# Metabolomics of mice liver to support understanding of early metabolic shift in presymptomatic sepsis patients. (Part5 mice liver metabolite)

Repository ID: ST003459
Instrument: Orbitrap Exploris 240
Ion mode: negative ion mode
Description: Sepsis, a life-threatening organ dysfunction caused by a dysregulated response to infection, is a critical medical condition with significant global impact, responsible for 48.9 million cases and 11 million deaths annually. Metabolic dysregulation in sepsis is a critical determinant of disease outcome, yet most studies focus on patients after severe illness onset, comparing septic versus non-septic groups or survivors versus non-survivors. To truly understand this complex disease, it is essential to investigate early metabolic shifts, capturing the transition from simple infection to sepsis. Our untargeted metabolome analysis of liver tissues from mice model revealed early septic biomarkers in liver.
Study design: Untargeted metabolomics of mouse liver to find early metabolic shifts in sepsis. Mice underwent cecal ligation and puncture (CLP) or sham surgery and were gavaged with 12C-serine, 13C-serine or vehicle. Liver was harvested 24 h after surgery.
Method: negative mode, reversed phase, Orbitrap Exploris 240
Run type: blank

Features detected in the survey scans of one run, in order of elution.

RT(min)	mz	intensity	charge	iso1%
13.49	426.103	3.6e4	-	-
13.49	248.922	3.0e4	-	-
13.49	509.834	2.6e4	-	-
13.50	517.779	3.7e4	-	-
13.50	146.884	3.6e4	-	-
13.50	493.819	3.1e4	-	-
13.50	262.858	3.0e4	-	-
13.50	156.913	2.3e4	-	-
13.51	181.907	4.4e4	-	-
13.51	238.858	3.8e4	-	-
13.51	414.851	3.6e4	-	-
13.51	246.908	3.5e4	-	-
13.51	522.776	3.5e4	-	-
13.51	142.929	3.4e4	-	-
13.51	340.203	2.4e4	-	-
13.52	778.710	3.5e4	-	-
13.52	214.880	3.1e4	-	-
13.52	343.893	3.0e4	-	-
13.52	507.835	2.8e4	-	-
13.52	544.819	2.8e4	-	-
13.52	244.884	2.7e4	-	-
13.53	290.890	4.1e4	-	-
13.53	294.880	3.8e4	-	-
13.54	330.899	3.2e4	-	-
13.54	312.836	3.0e4	-	-
13.54	155.897	3.0e4	-	-
13.54	293.179	2.5e4	-	-
13.54	86.947	2.5e4	-	-
13.54	407.879	2.5e4	-	-
13.55	557.813	3.0e4	-	-
13.55	235.827	2.8e4	-	-
13.55	123.911	2.7e4	-	-
13.55	468.816	2.6e4	-	-
13.56	365.884	3.8e4	-	-
13.56	477.778	3.2e4	-	-
13.56	168.836	3.1e4	-	-
13.56	250.884	3.0e4	-	-
13.56	204.974	2.8e4	-	-
13.57	556.720	4.2e4	-	-
13.57	302.874	4.0e4	-	-
